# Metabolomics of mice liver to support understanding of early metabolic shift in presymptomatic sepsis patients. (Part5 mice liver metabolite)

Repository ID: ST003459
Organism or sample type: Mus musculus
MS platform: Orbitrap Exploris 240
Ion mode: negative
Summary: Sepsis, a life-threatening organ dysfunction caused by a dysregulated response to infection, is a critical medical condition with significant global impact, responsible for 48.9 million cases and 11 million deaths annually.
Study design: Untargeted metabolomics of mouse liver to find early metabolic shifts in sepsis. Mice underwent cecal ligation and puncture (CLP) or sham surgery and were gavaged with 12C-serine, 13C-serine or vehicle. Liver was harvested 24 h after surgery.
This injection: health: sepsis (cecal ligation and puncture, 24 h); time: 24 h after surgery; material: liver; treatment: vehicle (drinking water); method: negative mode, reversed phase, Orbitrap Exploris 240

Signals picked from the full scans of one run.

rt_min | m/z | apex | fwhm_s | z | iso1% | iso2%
13.29 | 437.814 | 3.5e4 | 30 | - | - | -
13.29 | 141.936 | 3.3e4 | 46 | - | - | -
13.29 | 306.925 | 3.3e4 | 28 | - | - | -
13.30 | 102.933 | 7.3e4 | 3 | - | - | -
13.30 | 673.742 | 5.3e4 | 202 | - | - | -
13.30 | 168.836 | 3.8e4 | 6 | - | - | -
13.30 | 455.787 | 3.6e4 | 9 | - | - | -
13.30 | 155.897 | 3.4e4 | 12 | - | - | -
13.32 | 165.894 | 3.4e4 | 3 | - | - | -
13.33 | 231.871 | 4.7e4 | 77 | - | - | -
13.33 | 318.798 | 4.5e4 | 6 | - | - | -
13.34 | 515.824 | 1.8e5 | 3 | - | - | -
13.34 | 200.859 | 1.7e5 | 4 | - | - | -
13.34 | 182.902 | 4.6e4 | 167 | - | - | -
13.34 | 198.932 | 4.4e4 | 65 | - | - | -
13.34 | 657.717 | 4.3e4 | 55 | - | - | -
13.34 | 417.849 | 4.0e4 | 14 | - | - | -
13.34 | 171.947 | 3.9e4 | 6 | - | - | -
13.34 | 131.944 | 3.5e4 | 14 | - | - | -
13.35 | 102.934 | 7.1e4 | 3 | - | - | -
13.35 | 624.755 | 4.3e4 | 18 | - | - | -
13.35 | 308.864 | 3.6e4 | 6 | - | - | -
13.37 | 327.906 | 3.4e4 | 9 | - | - | -
13.37 | 146.884 | 3.3e4 | 5 | - | - | -
13.38 | 619.767 | 4.8e4 | 38 | - | - | -
13.38 | 266.896 | 3.3e4 | 12 | - | - | -
13.39 | 147.942 | 3.4e4 | 28 | - | - | -
13.40 | 535.807 | 3.4e4 | 14 | - | - | -
13.41 | 261.881 | 3.6e4 | 30 | - | - | -
13.42 | 312.172 | 4.7e4 | 82 | - | - | -
13.42 | 494.816 | 3.8e4 | 8 | - | - | -
13.42 | 276.896 | 3.5e4 | 8 | - | - | -
13.42 | 557.814 | 3.5e4 | 9 | - | - | -
13.43 | 766.696 | 3.5e4 | 13 | - | - | -
13.44 | 271.874 | 4.2e4 | 9 | - | - | -
13.44 | 174.926 | 4.0e4 | 24 | - | - | -
13.44 | 598.854 | 3.9e4 | 34 | - | - | -
13.44 | 330.899 | 3.6e4 | 9 | - | - | -
13.44 | 426.829 | 3.3e4 | 9 | - | - | -
13.45 | 102.934 | 8.4e4 | 7 | - | - | -
13.45 | 289.895 | 4.2e4 | 57 | - | - | -
13.45 | 224.909 | 3.7e4 | 16 | - | - | -
13.46 | 147.935 | 3.9e4 | 39 | - | - | -
13.46 | 250.884 | 3.8e4 | 38 | - | - | -
13.46 | 285.853 | 3.6e4 | 82 | - | - | -
13.47 | 754.740 | 4.4e4 | 53 | - | - | -
13.47 | 342.854 | 4.0e4 | 31 | - | - | -
13.47 | 463.890 | 3.8e4 | 41 | - | - | -
13.49 | 325.907 | 3.5e4 | 13 | - | - | -
13.51 | 576.863 | 4.3e4 | 53 | - | - | -
13.51 | 181.908 | 3.5e4 | 28 | - | - | -
13.51 | 344.865 | 3.3e4 | 17 | - | - | -
13.52 | 102.934 | 7.3e4 | 4 | - | - | -
13.52 | 362.941 | 5.1e4 | 52 | - | - | -
13.52 | 617.768 | 4.4e4 | 20 | - | - | -
13.52 | 204.018 | 4.2e4 | 67 | - | - | -
13.52 | 403.849 | 3.8e4 | 14 | - | - | -
13.52 | 320.834 | 3.3e4 | 9 | - | - | -
13.53 | 556.720 | 4.7e4 | 27 | - | - | -
13.53 | 136.872 | 3.7e4 | 6 | - | - | -
13.53 | 238.858 | 3.6e4 | 37 | - | - | -
13.53 | 657.750 | 3.5e4 | 6 | - | - | -
13.53 | 159.887 | 3.5e4 | 22 | - | - | -
13.54 | 223.901 | 1.3e5 | 14 | - | - | -
13.54 | 219.951 | 1.2e5 | 19 | - | - | -
13.54 | 89.941 | 4.1e4 | 41 | - | - | -
13.54 | 452.923 | 3.4e4 | 27 | - | - | -
13.55 | 172.894 | 4.4e4 | 59 | - | - | -
13.55 | 308.864 | 4.4e4 | 8 | - | - | -
13.55 | 518.831 | 3.7e4 | 25 | - | - | -
13.56 | 464.164 | 4.0e4 | 18 | - | - | -
13.56 | 340.203 | 3.4e4 | 9 | - | - | -
13.57 | 294.880 | 3.9e4 | 43 | - | - | -
13.58 | 184.890 | 4.3e4 | 24 | - | - | -
13.58 | 266.896 | 3.4e4 | 7 | - | - | -
13.60 | 372.901 | 4.5e4 | 18 | - | - | -
13.60 | 500.784 | 4.4e4 | 13 | - | - | -
13.60 | 793.691 | 3.7e4 | 5 | - | - | -
13.62 | 146.884 | 4.1e4 | 26 | - | - | -
13.63 | 464.803 | 4.0e4 | 10 | - | - | -
13.63 | 597.790 | 3.6e4 | 11 | - | - | -
13.63 | 690.749 | 3.5e4 | 5 | - | - | -
13.63 | 407.879 | 3.5e4 | 15 | - | - | -
13.64 | 223.901 | 1.1e5 | 8 | - | - | -
13.65 | 251.915 | 4.2e4 | 32 | - | - | -
13.65 | 667.704 | 3.4e4 | 14 | - | - | -
13.66 | 147.942 | 3.6e4 | 6 | - | - | -
13.67 | 178.904 | 3.8e4 | 12 | - | - | -
13.67 | 860.678 | 3.4e4 | 10 | - | - | -
13.67 | 147.939 | 3.3e4 | 30 | - | - | -
13.68 | 349.867 | 4.2e4 | 10 | - | - | -
13.69 | 219.951 | 1.3e5 | 7 | - | - | -
13.69 | 102.934 | 8.0e4 | 10 | - | - | -
13.69 | 365.884 | 4.5e4 | 43 | - | - | -
13.69 | 173.876 | 3.4e4 | 12 | - | - | -
13.69 | 398.887 | 3.4e4 | 7 | - | - | -
13.70 | 342.854 | 4.9e4 | 31 | - | - | -
13.72 | 193.839 | 3.8e4 | 41 | - | - | -
13.73 | 191.932 | 5.3e4 | 33 | - | - | -
13.73 | 130.984 | 3.5e4 | 11 | - | - | -
13.73 | 248.922 | 3.4e4 | 22 | - | - | -
13.74 | 468.816 | 3.4e4 | 5 | - | - | -
13.75 | 223.902 | 1.1e5 | 10 | - | - | -
13.75 | 339.807 | 5.6e4 | 103 | - | - | -
13.76 | 218.952 | 3.3e4 | 46 | - | - | -
13.77 | 474.781 | 4.2e4 | 18 | - | - | -
13.79 | 437.814 | 3.6e4 | 15 | - | - | -
13.80 | 278.890 | 5.1e4 | 85 | - | - | -
13.81 | 112.988 | 4.5e4 | 9 | - | - | -
13.81 | 778.712 | 3.7e4 | 30 | - | - | -
13.81 | 237.959 | 3.7e4 | 3 | - | - | -
13.81 | 266.896 | 3.7e4 | 29 | - | - | -
13.81 | 414.851 | 3.6e4 | 46 | - | - | -
13.81 | 657.717 | 3.4e4 | 17 | - | - | -
13.84 | 462.878 | 6.7e4 | 5 | - | - | -
13.84 | 175.961 | 5.9e4 | 7 | - | - | -
13.84 | 417.849 | 4.1e4 | 16 | - | - | -
13.84 | 610.810 | 3.8e4 | 7 | - | - | -
13.84 | 624.755 | 3.8e4 | 29 | - | - | -
13.84 | 407.879 | 3.5e4 | 18 | - | - | -
13.85 | 178.961 | 3.6e4 | 10 | - | - | -
13.86 | 176.949 | 4.1e4 | 49 | - | - | -
13.86 | 522.777 | 4.0e4 | 18 | - | - | -
13.86 | 147.935 | 3.8e4 | 11 | - | - | -
13.86 | 136.872 | 3.6e4 | 7 | - | - | -
13.87 | 672.780 | 4.0e4 | 20 | - | - | -
13.87 | 324.846 | 3.4e4 | 8 | - | - | -
13.88 | 102.933 | 7.4e4 | 7 | - | - | -
13.88 | 324.835 | 5.1e4 | 70 | - | - | -
13.88 | 348.839 | 4.1e4 | 21 | - | - | -
13.88 | 178.904 | 3.6e4 | 14 | - | - | -
13.89 | 594.838 | 3.8e4 | 15 | - | - | -
13.89 | 544.819 | 3.8e4 | 22 | - | - | -
13.90 | 223.902 | 1.3e5 | 7 | - | - | -
13.90 | 325.907 | 3.9e4 | 26 | - | - | -
13.91 | 355.850 | 3.5e4 | 11 | - | - | -
13.91 | 579.813 | 3.5e4 | 15 | - | - | -
13.92 | 231.871 | 3.9e4 | 31 | - | - | -
13.92 | 617.767 | 3.7e4 | 12 | - | - | -
13.95 | 358.841 | 4.4e4 | 26 | - | - | -
13.95 | 114.949 | 3.8e4 | 13 | - | - | -
13.96 | 223.902 | 1.4e5 | 9 | - | - | -
13.96 | 175.961 | 5.7e4 | 10 | - | - | -
13.96 | 667.704 | 3.8e4 | 14 | - | - | -
13.96 | 306.925 | 3.8e4 | 3 | - | - | -
13.96 | 495.792 | 3.7e4 | 8 | - | - | -
13.96 | 418.846 | 3.6e4 | 8 | - | - | -
13.98 | 308.864 | 4.2e4 | 24 | - | - | -
13.98 | 426.829 | 3.8e4 | 18 | - | - | -
13.99 | 349.867 | 4.6e4 | 30 | - | - | -
13.99 | 654.721 | 4.4e4 | 3 | - | - | -
13.99 | 251.938 | 3.8e4 | 28 | - | - | -
13.99 | 342.825 | 3.4e4 | 7 | - | - | -
13.99 | 517.779 | 3.4e4 | 20 | - | - | -
13.99 | 171.947 | 3.4e4 | 15 | - | - | -
14.00 | 294.880 | 4.1e4 | 34 | - | - | -
14.00 | 327.831 | 4.0e4 | 45 | - | - | -
14.01 | 224.909 | 4.6e4 | 39 | - | - | -
14.01 | 206.855 | 4.3e4 | 86 | - | - | -
14.01 | 260.917 | 3.9e4 | 25 | - | - | -
14.01 | 146.884 | 3.7e4 | 19 | - | - | -
14.01 | 679.705 | 3.6e4 | 32 | - | - | -
14.01 | 101.981 | 3.4e4 | 11 | - | - | -
14.02 | 155.897 | 5.0e4 | 46 | - | - | -
14.02 | 256.921 | 3.4e4 | 5 | - | - | -
14.03 | 178.961 | 4.3e4 | 15 | - | - | -
14.03 | 463.890 | 4.1e4 | 15 | - | - | -
14.03 | 482.811 | 3.5e4 | 12 | - | - | -
14.04 | 349.903 | 4.7e4 | 137 | - | - | -
14.04 | 256.868 | 4.2e4 | 61 | - | - | -
14.04 | 598.855 | 3.6e4 | 12 | - | - | -
14.05 | 290.890 | 4.1e4 | 43 | - | - | -
14.08 | 318.798 | 3.8e4 | 44 | - | - | -
14.09 | 136.984 | 5.7e4 | 76 | - | - | -
14.09 | 672.780 | 4.1e4 | 13 | - | - | -
14.10 | 624.755 | 3.9e4 | 28 | - | - | -
14.11 | 142.929 | 4.4e4 | 5 | - | - | -
14.11 | 201.866 | 3.5e4 | 5 | - | - | -
14.12 | 219.951 | 1.3e5 | 32 | - | - | -
14.12 | 102.934 | 7.3e4 | 5 | - | - | -
14.12 | 89.941 | 4.8e4 | 28 | - | - | -
14.13 | 793.691 | 4.0e4 | 23 | - | - | -
14.13 | 624.707 | 3.5e4 | 28 | - | - | -
14.14 | 384.874 | 3.8e4 | 23 | - | - | -
14.14 | 468.816 | 3.7e4 | 3 | - | - | -
14.14 | 101.981 | 3.6e4 | 9 | - | - | -
14.15 | 611.717 | 4.6e4 | 46 | - | - | -
14.15 | 417.849 | 4.6e4 | 8 | - | - | -
14.15 | 199.887 | 3.8e4 | 15 | - | - | -
14.15 | 355.850 | 3.7e4 | 5 | - | - | -
14.15 | 455.787 | 3.5e4 | 7 | - | - | -
14.16 | 223.902 | 1.4e5 | 43 | - | - | -
14.16 | 657.750 | 4.8e4 | 48 | - | - | -
14.16 | 365.884 | 4.6e4 | 16 | - | - | -
14.16 | 181.907 | 3.9e4 | 22 | - | - | -
14.16 | 184.890 | 3.7e4 | 16 | - | - | -
14.16 | 327.906 | 3.4e4 | 7 | - | - | -
14.18 | 114.949 | 3.8e4 | 8 | - | - | -
14.18 | 182.902 | 3.7e4 | 26 | - | - | -
14.18 | 271.874 | 3.6e4 | 24 | - | - | -
